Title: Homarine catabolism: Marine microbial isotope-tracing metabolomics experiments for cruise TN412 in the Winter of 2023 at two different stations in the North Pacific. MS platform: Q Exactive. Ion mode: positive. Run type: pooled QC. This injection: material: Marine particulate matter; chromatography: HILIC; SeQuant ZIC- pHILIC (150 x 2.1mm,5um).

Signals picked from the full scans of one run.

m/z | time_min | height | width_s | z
550.064 | 11.23 | 3.6e5 | 24 | -
718.059 | 11.23 | 3.4e5 | 23 | -
556.055 | 11.23 | 2.9e5 | 23 | 1
395.048 | 11.23 | 2.5e5 | 23 | -
662.061 | 11.23 | 2.5e5 | 23 | -
338.050 | 11.24 | 1.4e6 | 29 | -
177.044 | 11.24 | 7.9e5 | 26 | -
391.054 | 11.24 | 4.9e5 | 24 | -
342.045 | 11.24 | 4.6e5 | 26 | -
551.062 | 11.27 | 6.3e5 | 22 | -
721.056 | 11.27 | 5.7e5 | 25 | 1
442.060 | 11.27 | 3.4e5 | 24 | 1
606.062 | 11.27 | 2.8e5 | 22 | -
181.038 | 11.27 | 2.8e5 | 25 | -
874.074 | 11.27 | 2.7e5 | 22 | 1
717.062 | 11.29 | 4.5e6 | 25 | -
252.144 | 11.29 | 4.3e6 | 12 | 1
709.074 | 11.29 | 4.0e6 | 24 | 1
714.066 | 11.29 | 1.3e6 | 23 | -
499.057 | 11.29 | 9.9e5 | 24 | 1
552.061 | 11.29 | 9.2e5 | 22 | -
716.062 | 11.29 | 8.4e5 | 22 | -
554.058 | 11.29 | 8.4e5 | 24 | 1
179.041 | 11.29 | 8.2e5 | 26 | -
285.047 | 11.29 | 5.1e5 | 24 | -
607.061 | 11.29 | 3.9e5 | 24 | 1
503.051 | 11.29 | 3.5e5 | 24 | -
287.044 | 11.29 | 3.4e5 | 23 | -
283.050 | 11.29 | 3.3e5 | 26 | -
658.067 | 11.29 | 3.1e5 | 23 | -
873.076 | 11.29 | 2.9e5 | 22 | -
495.063 | 11.29 | 2.8e5 | 24 | -
419.552 | 11.29 | 2.5e5 | 13 | -
74.097 | 11.42 | 1.6e6 | 23 | 1
176.092 | 11.42 | 5.5e5 | 8 | 1
181.109 | 11.42 | 4.5e5 | 7 | 1
120.066 | 11.43 | 4.5e5 | 7 | -
90.092 | 11.45 | 8.3e5 | 10 | 1
179.074 | 11.48 | 4.5e6 | 9 | 1
118.087 | 11.48 | 6.8e5 | 314 | -
117.055 | 11.48 | 4.4e5 | 9 | 1
190.108 | 11.48 | 2.8e5 | 26 | 1
245.113 | 11.49 | 3.7e6 | 12 | 1
125.038 | 11.51 | 4.4e5 | 151 | -
269.106 | 11.54 | 6.9e5 | 12 | 1
193.053 | 11.57 | 3.2e6 | 11 | 1
124.041 | 11.59 | 3.7e5 | 27 | -
139.018 | 11.59 | 3.4e5 | 24 | -
164.067 | 11.60 | 1.1e6 | 216 | 1
83.061 | 11.60 | 7.9e5 | 231 | -
132.077 | 11.62 | 1.7e6 | 9 | 1
258.110 | 11.65 | 1.9e6 | 11 | 1
90.056 | 11.65 | 1.2e6 | 9 | 1
104.071 | 11.67 | 1.7e6 | 74 | -
156.077 | 11.68 | 9.4e5 | 14 | 1
110.072 | 11.70 | 3.8e5 | 15 | 1
126.022 | 11.78 | 3.9e5 | 12 | -
206.103 | 11.79 | 3.4e5 | 13 | 1
62.061 | 11.83 | 6.5e5 | 217 | -
130.047 | 11.83 | 4.6e5 | 11 | -
275.071 | 11.88 | 7.3e5 | 10 | 1
309.041 | 11.88 | 4.2e5 | 124 | 1
303.119 | 11.88 | 2.6e5 | 10 | 1
209.048 | 11.91 | 3.1e6 | 10 | 1
88.076 | 11.92 | 2.7e5 | 43 | -
367.094 | 11.94 | 1.3e6 | 85 | 1
338.342 | 11.94 | 5.6e5 | 465 | -
282.118 | 12.00 | 3.7e5 | 11 | 1
147.077 | 12.05 | 5.7e6 | 12 | 1
286.113 | 12.05 | 1.9e6 | 10 | 1
291.069 | 12.05 | 1.5e6 | 10 | 1
239.139 | 12.05 | 3.1e5 | 221 | -
307.043 | 12.05 | 2.7e5 | 10 | 1
130.050 | 12.06 | 3.4e6 | 12 | 1
84.045 | 12.06 | 8.3e5 | 12 | 1
148.074 | 12.09 | 4.5e5 | 12 | -
333.129 | 12.11 | 2.4e6 | 11 | 1
114.092 | 12.11 | 3.8e5 | 147 | -
104.107 | 12.11 | 2.8e5 | 21 | 1
296.046 | 12.17 | 1.3e6 | 216 | -
92.037 | 12.19 | 4.5e5 | 11 | -
365.106 | 12.21 | 8.8e5 | 12 | 1
360.150 | 12.24 | 4.1e5 | 11 | -
149.023 | 12.24 | 3.2e5 | 662 | -
90.056 | 12.29 | 3.6e5 | 11 | 1
61.040 | 12.30 | 2.6e5 | 59 | -
92.037 | 12.41 | 4.5e5 | 13 | -
148.061 | 12.42 | 5.2e5 | 9 | 1
88.076 | 12.52 | 2.5e5 | 18 | 1
106.050 | 12.53 | 6.7e5 | 11 | 1
76.040 | 12.55 | 2.9e5 | 11 | -
92.037 | 12.74 | 4.0e5 | 11 | -
250.051 | 12.75 | 4.4e5 | 11 | -
153.071 | 12.77 | 2.5e5 | 11 | -
148.061 | 12.78 | 1.0e7 | 9 | 1
130.050 | 12.78 | 2.1e6 | 10 | 1
84.045 | 12.78 | 1.6e6 | 9 | 1
154.074 | 12.78 | 1.4e6 | 10 | -
149.058 | 12.78 | 1.0e6 | 9 | 1
153.077 | 12.78 | 9.1e5 | 9 | -
